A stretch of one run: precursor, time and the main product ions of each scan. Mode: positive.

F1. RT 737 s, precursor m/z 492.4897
M (5-25%): m/z 237.243,224.242,264.277,184.077,255.260,252.269,439.465,394.787
S (25-100%): m/z 236.243,254.260

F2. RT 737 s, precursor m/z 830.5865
M (5-25%): m/z 649.520,147.987,339.298
S (25-100%): m/z 647.516,830.588,146.985,184.078,771.510,648.520,772.512

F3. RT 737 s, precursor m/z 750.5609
M (5-25%): m/z 361.284,364.270,279.275,606.567,107.090,389.304,266.288
S (25-100%): m/z 387.300,184.078,388.301

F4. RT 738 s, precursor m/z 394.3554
W (0-5%): m/z 323.268,135.103,106.068,322.261,392.435,324.274,181.106,368.324
M (5-25%): m/z 134.100
S (25-100%): m/z 394.355

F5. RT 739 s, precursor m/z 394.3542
W (0-5%): m/z 323.267,322.259,282.230,324.272,135.102,308.243
M (5-25%): m/z 134.100
S (25-100%): m/z 394.354

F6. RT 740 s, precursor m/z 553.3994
M (5-25%): m/z 520.517,315.193,314.189
S (25-100%): m/z 313.187,264.274,553.399,538.526,300.295,282.284,318.304

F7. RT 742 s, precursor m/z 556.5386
M (5-25%): m/z 283.285,520.514,270.287
S (25-100%): m/z 538.528,300.294,282.284,264.273,539.543,265.276,318.304

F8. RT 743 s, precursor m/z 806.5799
W (0-5%): m/z 185.079
M (5-25%): m/z 623.511,747.505,624.513,601.527,748.507
S (25-100%): m/z 184.077,146.984,806.579

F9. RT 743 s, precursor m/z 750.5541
M (5-25%): m/z 390.283,184.076,292.304,119.087,203.184,387.291,609.532,147.119
S (25-100%): m/z 361.280,362.283

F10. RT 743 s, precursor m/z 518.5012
W (0-5%): m/z 256.272,281.309,163.016
M (5-25%): m/z 263.261,280.268,250.259,184.076,281.271,459.272
S (25-100%): m/z 262.258

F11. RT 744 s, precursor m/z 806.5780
M (5-25%): m/z 601.526,624.511,748.507,602.531
S (25-100%): m/z 184.076,146.984,623.508,806.577,747.503

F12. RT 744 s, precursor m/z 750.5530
M (5-25%): m/z 390.282,203.181,609.531,121.105,135.119,269.231,292.304
S (25-100%): m/z 361.278,184.076,362.280

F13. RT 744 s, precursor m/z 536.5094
W (0-5%): m/z 264.270
M (5-25%): m/z 280.267,263.260,250.256
S (25-100%): m/z 262.257

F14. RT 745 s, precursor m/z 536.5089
W (0-5%): m/z 251.259
M (5-25%): m/z 263.259,264.272,280.266,236.243,250.258,265.276,252.270,254.251
S (25-100%): m/z 262.256

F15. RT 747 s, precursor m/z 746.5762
W (0-5%): m/z 109.102,746.571,119.087
M (5-25%): m/z 361.275,605.557,606.554,185.079,603.530
S (25-100%): m/z 184.075

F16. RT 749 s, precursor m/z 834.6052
W (0-5%): m/z 504.349,834.611,186.075
M (5-25%): m/z 651.535,652.546,146.983,185.077
S (25-100%): m/z 184.075

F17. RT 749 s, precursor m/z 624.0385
W (0-5%): m/z 477.993,475.997
M (5-25%): m/z 540.009,558.020
S (25-100%): m/z 622.033

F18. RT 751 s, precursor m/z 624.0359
W (0-5%): m/z 455.988
M (5-25%): m/z 540.008,558.019,393.971,477.990
S (25-100%): m/z 622.032

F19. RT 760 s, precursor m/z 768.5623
M (5-25%): m/z 629.545,330.284,342.312,133.102,203.182,361.276
S (25-100%): m/z 184.075,627.540,341.307,628.544

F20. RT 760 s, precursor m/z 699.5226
M (5-25%): m/z 415.251,359.222,697.507,399.475,193.096,267.274,337.280,360.225,140.113
S (25-100%): m/z 699.523

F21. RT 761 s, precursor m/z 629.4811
M (5-25%): m/z 165.087,627.481,233.187,237.076,313.333,339.304,374.249
S (25-100%): m/z 629.481,317.214,373.238

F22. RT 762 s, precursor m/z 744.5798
M (5-25%): m/z 308.303,265.264,606.570,339.305,121.104,247.255
S (25-100%): m/z 603.556,184.080,604.558,605.570

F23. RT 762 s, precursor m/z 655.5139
M (5-25%): m/z 373.245,179.148,308.341,280.309,230.185,653.494,217.168,178.937
S (25-100%): m/z 655.513,317.217

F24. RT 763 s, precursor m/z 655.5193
M (5-25%): m/z 373.252,317.223,318.224,308.343,653.497,282.297,319.233,137.137,305.227
S (25-100%): m/z 655.521

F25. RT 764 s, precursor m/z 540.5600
M (5-25%): m/z 265.284,282.292,252.279,300.303,284.308,540.559,266.291
S (25-100%): m/z 264.281

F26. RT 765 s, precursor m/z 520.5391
M (5-25%): m/z 282.297,265.286,252.283,184.082
S (25-100%): m/z 264.283

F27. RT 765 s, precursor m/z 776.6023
M (5-25%): m/z 307.317,387.298,133.109,597.519,131.093,466.352
S (25-100%): m/z 385.295,386.299,392.316,184.084

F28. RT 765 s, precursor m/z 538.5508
M (5-25%): m/z 265.288,282.296,252.284,283.299
S (25-100%): m/z 264.285

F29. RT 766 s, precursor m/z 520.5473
M (5-25%): m/z 265.291,282.298,252.286
S (25-100%): m/z 264.288

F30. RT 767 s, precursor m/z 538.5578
M (5-25%): m/z 265.292,282.300,252.287
S (25-100%): m/z 264.289

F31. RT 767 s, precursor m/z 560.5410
W (0-5%): m/z 353.371,544.465,437.413,449.317,271.238,117.157,163.078,221.237,219.269
S (25-100%): m/z 560.541

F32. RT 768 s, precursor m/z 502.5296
M (5-25%): m/z 265.286,232.183,291.136,236.254,266.290,264.039,500.872,211.100,500.432
S (25-100%): m/z 264.285

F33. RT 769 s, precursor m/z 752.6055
M (5-25%): m/z 279.287,752.606,361.301,363.308,358.334,611.578,140.125
S (25-100%): m/z 389.330,390.330,364.289

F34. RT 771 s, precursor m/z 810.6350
M (5-25%): m/z 185.083,146.990,807.604,789.659,195.221,321.178,127.017,118.905,602.554
S (25-100%): m/z 184.082

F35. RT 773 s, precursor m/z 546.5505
M (5-25%): m/z 250.262,252.280,236.250,265.283,494.029,366.181,109.100
S (25-100%): m/z 262.264,264.278,263.271

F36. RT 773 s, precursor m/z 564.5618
W (0-5%): m/z 546.553
M (5-25%): m/z 263.269,250.264,280.278,252.282,265.283,282.292
S (25-100%): m/z 262.265,264.281

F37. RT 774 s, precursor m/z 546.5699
M (5-25%): m/z 250.276,263.281,265.298,135.127,361.334,422.348,270.172
S (25-100%): m/z 264.292,494.047,262.277

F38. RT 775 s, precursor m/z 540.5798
M (5-25%): m/z 523.570,504.558,267.309
S (25-100%): m/z 264.292,522.567,284.319,266.306,265.293,256.286,282.302

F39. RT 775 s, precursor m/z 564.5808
M (5-25%): m/z 282.303,265.295,252.289,280.287,263.277,546.570,250.273,283.305
S (25-100%): m/z 264.291,262.275

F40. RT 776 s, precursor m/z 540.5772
M (5-25%): m/z 285.320,302.330,257.287,254.302
S (25-100%): m/z 522.565,284.316,256.283,266.305,523.568,264.289

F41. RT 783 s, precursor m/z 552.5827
W (0-5%): m/z 236.255
M (5-25%): m/z 250.274,265.296,278.307,282.302,252.290,251.274,283.307
S (25-100%): m/z 264.292

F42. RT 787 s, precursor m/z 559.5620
W (0-5%): m/z 554.790
M (5-25%): m/z 508.497,527.516,526.509,200.234,274.151,453.357,213.142,425.246
S (25-100%): m/z 559.560

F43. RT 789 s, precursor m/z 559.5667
W (0-5%): m/z 219.203,238.143,448.412,557.478,387.287,160.986,201.107,515.490
M (5-25%): m/z 196.196
S (25-100%): m/z 559.567

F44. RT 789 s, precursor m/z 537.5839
M (5-25%): m/z 299.332,283.309,535.371,281.321,537.577,300.334,518.921,252.290
S (25-100%): m/z 282.305,264.293

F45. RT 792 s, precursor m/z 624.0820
W (0-5%): m/z 476.032,414.006,558.061,456.024
M (5-25%): m/z 540.049,478.024
S (25-100%): m/z 622.078

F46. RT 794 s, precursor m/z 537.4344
M (5-25%): m/z 535.365,363.820,281.319,534.380,413.432,381.822,395.313
S (25-100%): m/z 537.431,264.289,282.303

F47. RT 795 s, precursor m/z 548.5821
M (5-25%): m/z 252.284,237.262,265.294,236.254,283.314,224.254,282.305,545.397,282.338
S (25-100%): m/z 264.290

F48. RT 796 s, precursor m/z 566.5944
W (0-5%): m/z 548.586
M (5-25%): m/z 282.300,252.287,254.268,237.258,224.256
S (25-100%): m/z 264.289,236.256,265.292

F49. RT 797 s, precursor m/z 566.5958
M (5-25%): m/z 254.269,265.295,252.290,283.307,282.302,224.255,549.584
S (25-100%): m/z 264.291,236.256,237.258

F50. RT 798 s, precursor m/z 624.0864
M (5-25%): m/z 540.051,478.025,394.001,558.065
S (25-100%): m/z 622.080

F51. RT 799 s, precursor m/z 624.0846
W (0-5%): m/z 394.004
M (5-25%): m/z 540.052,478.029,558.063,456.029
S (25-100%): m/z 622.083

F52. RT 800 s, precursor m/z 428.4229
M (5-25%): m/z 107.095,155.086,221.134,413.452,386.282,315.143,412.317,184.086,295.169
S (25-100%): m/z 428.424

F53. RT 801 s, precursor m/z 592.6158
M (5-25%): m/z 280.286,262.318,243.147,574.610,209.215,590.530,243.097,250.111
S (25-100%): m/z 262.276,263.281

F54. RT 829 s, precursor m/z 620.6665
M (5-25%): m/z 456.044,289.979
S (25-100%): m/z 540.069,478.046,416.013,262.284,558.085,414.027,263.283,476.047

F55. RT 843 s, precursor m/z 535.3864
M (5-25%): m/z 432.943,426.853,292.041,533.401,489.589,376.115,363.849,177.136,427.311
S (25-100%): m/z 535.389

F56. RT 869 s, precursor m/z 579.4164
M (5-25%): m/z 297.134,445.338,453.268,411.107,191.124,373.224,405.215,576.487,232.138
S (25-100%): m/z 579.415

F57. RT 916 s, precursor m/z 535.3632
M (5-25%): m/z 533.401,139.091,314.180,379.831,304.326,301.249,449.267,317.151,271.166
S (25-100%): m/z 535.362

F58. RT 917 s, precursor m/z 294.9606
M (5-25%): m/z 211.963,237.129,247.983,119.966,126.975,158.976,131.007,160.130
S (25-100%): m/z 115.973,117.968

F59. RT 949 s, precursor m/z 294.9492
M (5-25%): m/z 158.972,119.960,247.976,116.972,128.002,133.974,249.961,251.147
S (25-100%): m/z 117.964,115.970

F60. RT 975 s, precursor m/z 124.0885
W (0-5%): m/z 109.076
M (5-25%): m/z 107.062,96.074,94.066,121.089,122.089,98.075
S (25-100%): m/z 124.087

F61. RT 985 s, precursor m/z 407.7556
S (25-100%): m/z 355.193,335.166,163.017,337.180,184.073,125.000,181.024,336.182,174.991,187.006

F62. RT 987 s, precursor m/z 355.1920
M (5-25%): m/z 124.087,231.147,146.075,218.868,172.089,199.050,142.997,232.117
S (25-100%): m/z 230.138,148.086

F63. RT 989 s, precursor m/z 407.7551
M (5-25%): m/z 354.188,184.070,338.183
S (25-100%): m/z 335.166,355.193,125.001,163.016,337.182,240.098,333.150

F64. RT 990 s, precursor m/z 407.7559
S (25-100%): m/z 355.193,335.164,163.016,337.182,184.072,336.174,307.136,356.194,353.178,256.006

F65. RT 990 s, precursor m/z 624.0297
W (0-5%): m/z 393.970
M (5-25%): m/z 540.005,477.989
S (25-100%): m/z 622.029

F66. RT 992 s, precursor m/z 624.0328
W (0-5%): m/z 558.015
M (5-25%): m/z 540.005,477.988
S (25-100%): m/z 622.029

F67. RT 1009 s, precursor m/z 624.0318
M (5-25%): m/z 540.004,477.988,558.015
S (25-100%): m/z 622.029

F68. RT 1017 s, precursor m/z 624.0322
M (5-25%): m/z 540.005,477.988
S (25-100%): m/z 622.029

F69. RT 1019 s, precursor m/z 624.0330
W (0-5%): m/z 558.016
M (5-25%): m/z 540.005,477.988
S (25-100%): m/z 622.028

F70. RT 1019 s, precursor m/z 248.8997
M (5-25%): m/z 156.890,133.971,167.923,226.885,124.118,189.913,209.872,156.869,191.876
S (25-100%): m/z 115.959

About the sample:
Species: Homo sapiens
MS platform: maXis
Material: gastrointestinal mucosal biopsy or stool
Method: organic extract, maXis
Study: Human dataset
Keywords: Human, Gastrointestinal tract
Accession: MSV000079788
